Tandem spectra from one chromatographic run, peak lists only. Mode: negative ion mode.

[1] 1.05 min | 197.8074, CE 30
#1 57.974;7
#2 97.930;2
#3 123.934;6
#4 139.911;15
#5 160.841;36
#6 162.838;94
#7 197.807;100

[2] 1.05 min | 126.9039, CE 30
#1 67.012;1
#2 82.069;1
#3 126.904;100

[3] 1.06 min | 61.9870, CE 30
#1 61.987;100

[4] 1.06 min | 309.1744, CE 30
#1 96.959;17
#2 215.447;4
#3 304.242;1
#4 309.174;100

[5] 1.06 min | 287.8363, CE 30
#1 57.974;8
#2 165.916;4
#3 229.861;100

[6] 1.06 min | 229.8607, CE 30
#1 57.974;86
#2 165.916;32
#3 229.861;100

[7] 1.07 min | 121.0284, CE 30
#1 108.021;2
#2 121.028;100

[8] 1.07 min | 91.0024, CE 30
#1 58.943;100
#2 62.497;100
#3 73.567;94

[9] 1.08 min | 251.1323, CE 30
#1 96.959;29
#2 190.884;4
#3 192.880;10
#4 215.927;3
#5 215.951;3
#6 251.132;100

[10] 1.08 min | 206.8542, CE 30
#1 57.974;100
#2 206.854;67

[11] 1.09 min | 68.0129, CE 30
#1 50.002;73
#2 68.013;100

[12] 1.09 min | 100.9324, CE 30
#1 59.013;2
#2 73.028;3
#3 100.932;100

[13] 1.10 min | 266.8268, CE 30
#1 57.975;10
#2 206.855;5
#3 208.851;100
#4 223.169;3

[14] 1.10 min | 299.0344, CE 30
#1 79.956;12
#2 95.951;3
#3 96.959;100
#4 141.045;3
#5 299.034;60

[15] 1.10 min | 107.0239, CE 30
#1 53.859;75
#2 58.259;68
#3 63.059;67
#4 67.713;79
#5 92.108;87
#6 107.024;100

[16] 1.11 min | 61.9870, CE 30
#1 61.987;100

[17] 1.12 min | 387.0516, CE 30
#1 95.951;5
#2 96.959;100

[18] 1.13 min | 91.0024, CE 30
#1 53.047;100
#2 61.061;92
#3 63.892;73
#4 63.967;89
#5 67.080;95
#6 75.944;91
#7 81.089;94

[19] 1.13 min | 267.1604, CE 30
#1 223.170;100
#2 267.161;7

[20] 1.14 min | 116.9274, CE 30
#1 73.028;1
#2 99.925;19
#3 116.927;100

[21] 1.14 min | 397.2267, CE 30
#1 96.959;16
#2 122.975;1
#3 312.171;2
#4 397.227;100

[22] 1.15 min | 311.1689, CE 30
#1 183.011;4
#2 311.169;100

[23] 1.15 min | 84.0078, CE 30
#1 52.087;8
#2 62.379;10
#3 84.008;100

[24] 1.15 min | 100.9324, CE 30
#1 62.983;1
#2 73.028;5
#3 100.932;100

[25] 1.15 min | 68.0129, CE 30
#1 50.002;70
#2 65.997;3
#3 68.013;100

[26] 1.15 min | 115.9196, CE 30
#1 57.975;41
#2 115.920;100

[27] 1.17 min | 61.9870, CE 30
#1 61.987;100

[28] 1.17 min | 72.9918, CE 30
#1 72.992;100

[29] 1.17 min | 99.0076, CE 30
#1 62.991;22
#2 71.012;59
#3 99.007;100

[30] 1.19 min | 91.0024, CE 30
#1 55.128;75
#2 59.408;100
#3 68.542;97
#4 72.536;74

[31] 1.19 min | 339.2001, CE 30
#1 183.011;4
#2 339.200;100

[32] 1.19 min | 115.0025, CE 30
#1 58.254;54
#2 71.013;100
#3 74.751;54
#4 78.682;53

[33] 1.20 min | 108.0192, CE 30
#1 65.997;100
#2 108.019;11

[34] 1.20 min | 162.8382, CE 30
#1 61.987;7
#2 162.838;100

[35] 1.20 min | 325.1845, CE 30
#1 183.011;5
#2 325.184;100

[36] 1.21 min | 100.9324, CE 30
#1 59.013;1
#2 73.028;2
#3 100.932;100

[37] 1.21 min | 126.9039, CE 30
#1 126.876;1
#2 126.881;1
#3 126.904;100
#4 126.926;1

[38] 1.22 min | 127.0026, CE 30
#1 126.882;1
#2 126.904;100
#3 126.927;1
#4 126.932;1

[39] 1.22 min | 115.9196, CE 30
#1 51.658;18
#2 66.875;22
#3 70.693;22
#4 88.100;21
#5 92.690;22
#6 115.920;100

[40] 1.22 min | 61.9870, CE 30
#1 61.987;100

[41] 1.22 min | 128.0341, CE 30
#1 51.645;1
#2 82.028;2
#3 84.852;2
#4 86.210;1
#5 91.191;2
#6 109.222;2
#7 128.034;100

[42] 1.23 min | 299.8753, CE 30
#1 126.904;100
#2 254.817;6

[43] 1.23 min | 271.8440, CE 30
#1 126.904;100
#2 254.818;11
#3 271.844;11

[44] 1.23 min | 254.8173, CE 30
#1 115.003;3
#2 126.904;100
#3 175.024;20
#4 254.817;15

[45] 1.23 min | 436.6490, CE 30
#1 126.904;100

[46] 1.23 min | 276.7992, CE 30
#1 126.904;70
#2 276.799;100

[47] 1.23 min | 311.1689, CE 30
#1 183.011;6
#2 311.169;100

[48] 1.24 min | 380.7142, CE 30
#1 126.904;100
#2 380.714;23

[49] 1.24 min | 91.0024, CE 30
#1 74.237;100

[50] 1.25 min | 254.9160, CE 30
#1 59.013;2
#2 71.013;5
#3 87.008;3
#4 96.959;3
#5 99.007;3
#6 112.987;2
#7 115.003;17
#8 126.904;13
#9 175.024;100

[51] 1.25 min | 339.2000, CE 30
#1 183.011;1
#2 184.019;1
#3 339.200;100

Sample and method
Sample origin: Arabidopsis thaliana
MS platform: Thermo Q Exactive HF hybrid Orbitrap
Sample: method: HILIC amide, negative mode; material: plant tissue
Title: Arabidopsis Nit1 knockout metabolomics
